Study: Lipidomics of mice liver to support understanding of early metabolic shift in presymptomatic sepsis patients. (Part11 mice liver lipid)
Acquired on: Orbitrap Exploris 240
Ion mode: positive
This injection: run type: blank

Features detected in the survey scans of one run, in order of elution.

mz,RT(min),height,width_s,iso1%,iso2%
786.576,18.64,6.9e4,14,-,-
856.972,18.64,6.0e4,8,-,-
706.522,18.64,5.8e4,5,-,-
1063.785,18.64,5.4e4,6,-,-
659.514,18.64,5.4e4,13,-,-
500.379,18.64,4.5e4,26,-,-
812.598,18.65,6.6e4,7,-,-
755.553,18.65,5.9e4,7,-,-
1100.813,18.65,5.8e4,13,86,-
601.472,18.65,5.1e4,11,-,-
297.204,18.65,4.7e4,9,-,-
731.037,18.66,6.7e4,4,-,-
675.507,18.66,6.3e4,11,-,-
1013.750,18.67,9.0e4,68,-,-
801.587,18.67,8.9e4,29,-,-
953.042,18.67,6.9e4,30,-,-
825.604,18.67,6.8e4,11,-,-
229.180,18.67,6.7e4,159,-,-
692.509,18.67,5.9e4,7,-,-
1008.729,18.67,5.8e4,16,-,-
578.939,18.67,5.8e4,7,-,-
855.970,18.67,5.6e4,17,-,-
983.716,18.67,5.3e4,9,-,-
343.131,18.67,4.8e4,18,-,-
748.053,18.67,4.8e4,5,-,-
837.622,18.68,6.4e4,7,-,-
766.565,18.68,6.4e4,5,-,-
477.301,18.68,6.3e4,8,-,-
385.179,18.68,6.1e4,54,-,-
439.382,18.68,5.8e4,40,-,-
363.310,18.68,5.6e4,88,-,-
909.555,18.68,5.3e4,20,-,-
611.185,18.68,5.0e4,5,-,-
767.562,18.69,9.5e4,13,-,-
557.445,18.69,5.0e4,9,-,-
280.890,18.69,4.7e4,14,-,-
584.359,18.69,4.6e4,11,-,-
1043.772,18.70,6.1e4,26,-,-
505.863,18.70,5.8e4,43,-,-
499.816,18.70,4.6e4,6,-,-
840.624,18.71,1.1e5,30,-,-
719.535,18.71,9.6e4,46,-,-
898.667,18.71,8.5e4,82,-,-
1021.700,18.71,6.4e4,18,-,-
710.520,18.71,6.0e4,11,-,-
623.804,18.72,9.4e4,63,-,-
771.566,18.72,8.8e4,14,-,-
791.589,18.72,8.7e4,39,-,-
301.142,18.72,7.8e4,196,-,-
673.494,18.72,7.0e4,22,-,-
311.929,18.72,4.6e4,16,-,-
492.405,18.73,6.5e4,112,-,-
848.628,18.73,6.3e4,11,-,-
719.030,18.73,6.1e4,6,-,-
746.561,18.73,5.2e4,10,-,-
496.384,18.73,5.0e4,20,-,-
585.443,18.74,9.4e4,25,-,-
765.574,18.74,8.2e4,136,-,-
543.842,18.74,7.3e4,78,-,-
794.582,18.74,6.9e4,12,-,-
953.375,18.74,6.6e4,6,-,-
727.537,18.74,6.6e4,9,-,-
1020.768,18.74,5.8e4,9,-,-
329.005,18.74,5.6e4,84,-,-
728.536,18.74,5.4e4,5,-,-
565.567,18.74,5.1e4,14,-,-
568.348,18.74,4.8e4,11,-,-
724.538,18.76,1.3e5,7,-,-
1062.782,18.76,1.0e5,112,56,-
905.659,18.76,7.9e4,7,-,-
576.535,18.76,7.5e4,11,-,-
765.226,18.76,5.9e4,5,-,-
1129.835,18.76,5.6e4,5,95,-
745.455,18.76,5.2e4,7,-,-
573.441,18.76,4.8e4,7,-,-
834.616,18.77,5.1e4,21,-,-
803.921,18.77,4.7e4,7,-,-
953.582,18.77,4.6e4,11,-,-
211.144,18.78,1.1e5,315,-,-
762.820,18.78,8.5e4,7,-,-
757.554,18.78,8.4e4,14,-,-
695.521,18.78,7.5e4,19,-,-
769.564,18.78,6.6e4,9,-,-
1076.763,18.78,6.4e4,67,-,-
934.683,18.78,5.8e4,9,-,-
911.664,18.78,5.5e4,7,-,-
427.846,18.78,5.1e4,13,-,-
492.884,18.78,4.8e4,15,-,-
875.986,18.79,7.2e4,8,-,-
766.562,18.79,6.6e4,11,-,-
363.310,18.79,6.2e4,8,-,-
631.393,18.79,5.9e4,36,-,-
740.883,18.79,5.7e4,7,-,-
835.617,18.80,8.2e4,12,-,-
656.494,18.80,7.1e4,68,-,-
675.508,18.80,5.8e4,10,-,-
758.666,18.81,1.3e5,143,-,-
1100.813,18.81,6.3e4,13,-,-
541.451,18.81,5.1e4,13,-,-
475.415,18.81,5.1e4,20,-,-
595.371,18.81,4.9e4,11,-,-
809.592,18.82,6.2e4,16,-,-
717.522,18.82,6.1e4,9,-,-
786.577,18.82,5.8e4,5,-,-
584.358,18.82,4.6e4,7,-,-
972.721,18.83,7.0e4,26,-,-
585.109,18.83,7.0e4,4,-,-
717.441,18.83,6.7e4,172,-,-
521.830,18.83,6.4e4,47,-,-
701.599,18.83,6.3e4,140,-,-
714.529,18.83,6.2e4,3,-,-
833.609,18.83,6.2e4,4,-,-
573.854,18.83,5.6e4,5,-,-
1129.835,18.83,5.5e4,8,-,-
914.012,18.83,5.4e4,6,-,-
300.202,18.83,5.2e4,15,-,-
305.912,18.83,5.2e4,20,-,-
706.523,18.83,5.1e4,4,-,-
537.535,18.83,4.6e4,18,-,-
837.291,18.84,9.3e4,90,-,-
772.568,18.84,8.8e4,46,-,-
1042.770,18.84,8.6e4,83,-,-
636.980,18.84,8.2e4,112,-,-
1101.315,18.84,6.4e4,5,114,-
876.531,18.84,5.0e4,14,-,-
775.691,18.84,5.0e4,7,-,-
546.831,18.84,4.7e4,12,-,-
759.673,18.85,8.7e4,64,-,-
335.869,18.85,5.0e4,27,-,-
466.374,18.85,4.6e4,5,-,-
803.589,18.87,1.0e5,9,-,-
927.688,18.87,9.3e4,113,-,-
830.610,18.87,8.6e4,24,-,-
823.602,18.87,5.8e4,12,-,-
964.781,18.87,5.5e4,38,-,-
784.241,18.87,5.2e4,6,141,-
700.520,18.87,4.8e4,3,-,-
792.576,18.88,6.9e4,7,-,-
972.388,18.88,5.5e4,5,-,-
643.818,18.88,5.2e4,8,-,-
800.717,18.88,5.0e4,7,-,-
516.374,18.88,4.5e4,22,-,-
743.545,18.89,9.8e4,55,-,-
848.627,18.89,9.0e4,7,-,-
710.520,18.89,5.7e4,3,-,-
1010.744,18.89,5.5e4,4,-,-
406.389,18.89,5.5e4,34,-,-
730.534,18.90,1.2e5,97,57,-
287.200,18.90,1.2e5,174,-,-
554.176,18.90,6.3e4,163,-,-
818.276,18.90,6.3e4,18,-,-
890.649,18.90,5.7e4,5,-,-
389.338,18.90,5.7e4,24,-,-
953.041,18.90,5.3e4,9,-,-
273.167,18.90,4.8e4,5,-,-
952.703,18.91,8.5e4,3,-,-
688.520,18.91,6.4e4,48,-,-
864.635,18.91,6.4e4,13,-,-
297.204,18.91,6.4e4,29,-,-
499.816,18.91,5.6e4,9,-,-
565.567,18.91,5.6e4,9,-,-
634.875,18.91,4.9e4,5,-,-
798.262,18.92,1.3e5,14,-,-
734.530,18.92,8.2e4,18,-,-
738.043,18.92,7.6e4,16,-,-
767.563,18.92,7.6e4,9,-,-
844.617,18.92,6.5e4,12,-,-
875.318,18.92,5.9e4,3,-,-
553.459,18.92,5.4e4,20,-,-
777.236,18.92,5.3e4,11,-,-
573.441,18.93,4.7e4,11,-,-
723.582,18.93,4.7e4,13,-,-
414.868,18.93,4.7e4,22,-,-
701.527,18.94,1.5e5,147,-,-
714.527,18.94,8.0e4,20,-,-
818.594,18.94,7.6e4,26,-,-
576.535,18.94,7.4e4,49,-,-
321.264,18.94,6.6e4,195,-,-
835.618,18.94,5.9e4,8,-,-
1080.793,18.94,5.0e4,6,-,-
343.132,18.94,4.7e4,14,-,-
1071.792,18.95,8.7e4,54,-,-
763.068,18.95,7.0e4,3,-,-
768.564,18.95,6.6e4,9,-,-
659.481,18.95,5.5e4,14,-,-
585.108,18.95,5.1e4,4,-,-
436.261,18.95,5.1e4,9,-,-
806.594,18.96,7.9e4,15,-,-
535.335,18.96,6.1e4,20,-,-
934.029,18.96,5.7e4,14,-,-
787.077,18.96,5.4e4,10,-,-
726.534,18.97,9.9e4,3,-,-
464.374,18.97,9.8e4,239,-,-
894.660,18.97,6.5e4,4,-,-
837.620,18.97,6.2e4,5,-,-
464.431,18.97,5.9e4,18,-,-
1011.083,18.97,5.5e4,13,-,-
466.374,18.97,5.1e4,12,-,-
557.348,18.97,4.6e4,5,-,-
617.384,18.99,5.5e4,12,-,-
494.442,18.99,5.5e4,13,-,-
485.388,18.99,4.9e4,15,-,-
663.166,19.00,1.1e5,25,-,-
357.147,19.00,1.0e5,172,-,-
513.322,19.00,6.6e4,7,-,-
499.816,19.00,5.3e4,10,-,-
825.605,19.00,5.0e4,6,-,-
847.618,19.01,1.1e5,19,-,-
875.986,19.01,9.8e4,15,-,-
760.549,19.01,6.7e4,7,-,-
565.855,19.01,6.5e4,28,-,-
780.573,19.01,5.9e4,9,-,-
743.678,19.01,5.9e4,9,-,-
1130.334,19.01,5.9e4,20,-,-
804.088,19.01,5.8e4,10,-,-
915.014,19.01,5.6e4,14,-,-
876.532,19.01,5.0e4,15,-,-
833.109,19.01,4.9e4,9,124,-
365.290,19.01,4.6e4,5,-,-
480.426,19.01,4.6e4,20,-,-
549.918,19.01,4.5e4,5,-,-
936.568,19.02,1.1e5,341,-,-
798.928,19.02,7.0e4,17,-,-
731.203,19.02,6.0e4,8,-,-
719.290,19.02,5.3e4,3,-,-
1188.377,19.02,4.8e4,9,-,-
658.477,19.02,4.8e4,12,-,-
778.915,19.03,1.5e5,53,-,-
801.588,19.03,8.9e4,9,-,-
402.270,19.03,5.1e4,10,-,-
601.472,19.03,5.0e4,9,-,-
422.882,19.03,4.9e4,24,-,-
636.980,19.04,8.8e4,124,-,-
755.553,19.04,7.2e4,13,-,-
557.446,19.04,6.5e4,22,-,-
746.560,19.04,6.5e4,15,-,-
425.364,19.04,6.4e4,30,-,-
339.345,19.04,6.3e4,151,-,-
1021.701,19.04,6.1e4,12,-,-
983.715,19.04,6.1e4,32,-,-
821.502,19.04,4.9e4,8,-,-
481.872,19.04,4.7e4,6,-,-
1063.785,19.05,6.3e4,31,-,-
933.693,19.06,1.1e5,27,-,-
1090.740,19.06,9.0e4,47,-,-
691.507,19.06,7.4e4,28,-,-
815.595,19.06,7.2e4,9,-,-
210.110,19.07,9.2e4,168,-,-
726.534,19.07,8.5e4,3,-,-
832.607,19.07,8.1e4,56,-,-
543.842,19.07,6.9e4,17,-,-
953.376,19.07,6.2e4,22,-,-
595.372,19.07,5.9e4,6,-,-
534.283,19.07,5.7e4,41,-,-
541.450,19.07,5.6e4,3,-,-
695.522,19.07,5.2e4,5,-,-
614.449,19.07,5.0e4,7,-,-
865.529,19.07,4.7e4,15,-,-
304.175,19.07,4.6e4,8,-,-
779.576,19.08,8.5e4,51,-,-
767.562,19.08,7.8e4,20,-,-
1043.772,19.08,7.0e4,7,-,-
298.347,19.08,5.9e4,53,-,-
208.891,19.08,5.4e4,43,-,-
413.266,19.08,5.0e4,20,-,-
233.913,19.08,4.8e4,5,-,-
909.555,19.10,5.7e4,18,-,-
237.083,19.10,4.9e4,11,-,-
654.332,19.11,9.6e4,205,-,-
789.078,19.11,7.4e4,12,-,-
769.565,19.11,7.0e4,15,-,-
817.276,19.12,1.1e5,76,-,-
817.943,19.12,1.1e5,45,-,-
956.210,19.12,1.0e5,76,-,-
1035.681,19.12,8.3e4,180,-,-
251.047,19.12,7.1e4,168,-,-
760.057,19.12,6.6e4,12,-,-
672.527,19.12,6.1e4,27,-,-
709.022,19.12,5.5e4,13,-,-
342.192,19.12,5.0e4,7,-,-
309.227,19.12,4.7e4,26,-,-
615.488,19.13,7.3e4,279,-,-
573.854,19.13,6.3e4,8,-,-
670.242,19.13,6.2e4,72,-,-
953.581,19.13,6.1e4,10,-,-
979.765,19.13,5.1e4,12,-,-
331.248,19.14,1.6e5,301,-,-
894.661,19.14,6.9e4,9,-,-
628.195,19.14,6.0e4,48,-,-
891.647,19.14,5.4e4,8,-,-
732.447,19.14,5.1e4,13,-,-
311.929,19.14,5.0e4,12,-,-
631.393,19.14,4.7e4,5,-,-
617.384,19.14,4.6e4,4,-,-
362.369,19.14,4.6e4,10,-,-
808.592,19.15,7.1e4,12,-,-
477.302,19.15,6.5e4,27,-,-
587.868,19.15,5.5e4,32,-,-
659.514,19.15,5.5e4,7,-,-
353.266,19.15,5.2e4,9,-,-
551.848,19.15,4.7e4,5,-,-
775.565,19.16,8.3e4,34,-,-
876.635,19.16,6.3e4,3,-,-
755.222,19.16,4.8e4,5,-,-
687.507,19.17,1.2e5,18,-,-
848.629,19.17,8.7e4,14,-,-
710.521,19.17,7.7e4,8,-,-
952.700,19.17,6.9e4,4,-,-
565.761,19.17,5.1e4,5,-,-
492.884,19.17,4.9e4,7,-,-
766.564,19.18,9.9e4,4,75,-
557.348,19.18,5.5e4,6,-,-
529.414,19.18,4.8e4,17,-,-
740.554,19.19,1.3e5,20,-,-
996.604,19.19,7.0e4,175,-,-
549.917,19.19,7.0e4,7,-,-
740.883,19.19,5.3e4,20,-,-
933.360,19.19,5.2e4,7,-,-
833.606,19.19,4.9e4,26,-,-
214.090,19.21,1.6e5,320,-,-
760.549,19.21,9.5e4,3,-,-
1034.823,19.21,6.7e4,9,-,-
513.322,19.21,6.6e4,43,-,-
646.988,19.21,5.4e4,6,-,-
776.574,19.22,1.1e5,40,-,-
327.008,19.22,6.2e4,220,-,-
553.459,19.23,5.9e4,21,-,-
818.274,19.23,5.8e4,10,-,-
972.721,19.24,7.0e4,7,-,-
442.337,19.24,5.1e4,5,-,-
311.929,19.24,5.0e4,13,-,-
700.520,19.24,4.7e4,5,-,-
875.987,19.25,1.0e5,7,-,-
847.619,19.25,1.0e5,15,-,-
682.514,19.25,8.4e4,66,-,-
628.384,19.25,7.9e4,223,-,-
1043.772,19.25,7.7e4,16,-,-
746.046,19.25,7.2e4,11,-,-
665.460,19.25,6.7e4,55,-,-
469.296,19.25,5.6e4,14,-,-
609.882,19.25,4.7e4,12,-,-
985.231,19.26,1.2e5,131,-,-
590.551,19.26,1.0e5,160,-,-
571.461,19.26,8.9e4,126,-,-
695.519,19.26,8.3e4,5,-,-
895.334,19.26,7.7e4,28,-,-
738.374,19.26,5.7e4,8,-,-
578.437,19.27,8.2e4,49,-,-
436.400,19.27,6.8e4,95,-,-
991.734,19.28,7.3e4,51,-,-
554.427,19.28,7.1e4,88,-,-
497.424,19.28,5.9e4,132,-,-
614.409,19.28,5.7e4,26,-,-
757.889,19.29,1.1e5,5,-,-
820.602,19.29,7.5e4,21,-,-
792.575,19.29,6.1e4,7,-,-
768.562,19.29,5.4e4,9,-,-
646.474,19.30,1.0e5,273,-,-
824.601,19.30,8.2e4,5,-,-
661.495,19.30,7.8e4,86,-,-
709.022,19.30,6.8e4,9,-,-
783.575,19.30,6.5e4,6,-,-
762.821,19.30,5.2e4,3,-,-
1159.357,19.30,4.8e4,6,-,-
491.309,19.30,4.8e4,9,-,-
598.453,19.32,1.2e5,144,-,-
791.588,19.32,9.6e4,57,-,-
735.539,19.32,8.8e4,18,-,-
876.531,19.32,7.3e4,10,-,-
675.508,19.32,6.3e4,20,-,-
777.235,19.32,6.2e4,7,-,-
691.506,19.33,7.7e4,85,-,-
585.109,19.33,7.6e4,18,-,-
297.204,19.33,5.7e4,9,-,-
485.388,19.33,4.7e4,8,-,-
875.318,19.34,9.4e4,21,-,-
535.335,19.34,6.8e4,10,-,-
445.346,19.34,6.5e4,115,-,-
595.372,19.34,6.2e4,21,-,-
788.578,19.35,7.3e4,11,-,-
837.620,19.35,5.5e4,9,-,-
794.582,19.36,8.6e4,11,-,-
220.003,19.36,6.2e4,81,-,-
672.527,19.36,5.4e4,8,-,-
695.522,19.36,5.2e4,4,-,-
371.163,19.37,1.1e5,149,-,-
757.557,19.37,6.5e4,7,-,-
766.563,19.37,5.1e4,6,-,-
798.595,19.38,1.2e5,53,-,-
777.575,19.38,1.0e5,68,-,-
983.715,19.38,7.7e4,16,-,-
864.633,19.38,7.0e4,6,-,-
559.425,19.38,6.5e4,41,-,-
723.582,19.38,6.0e4,11,-,-
1014.753,19.38,5.8e4,16,-,-
498.452,19.38,5.7e4,135,-,-
414.868,19.38,5.5e4,23,-,-
789.578,19.39,1.1e5,8,-,-
799.588,19.39,8.1e4,6,-,-
748.051,19.39,7.0e4,6,-,-
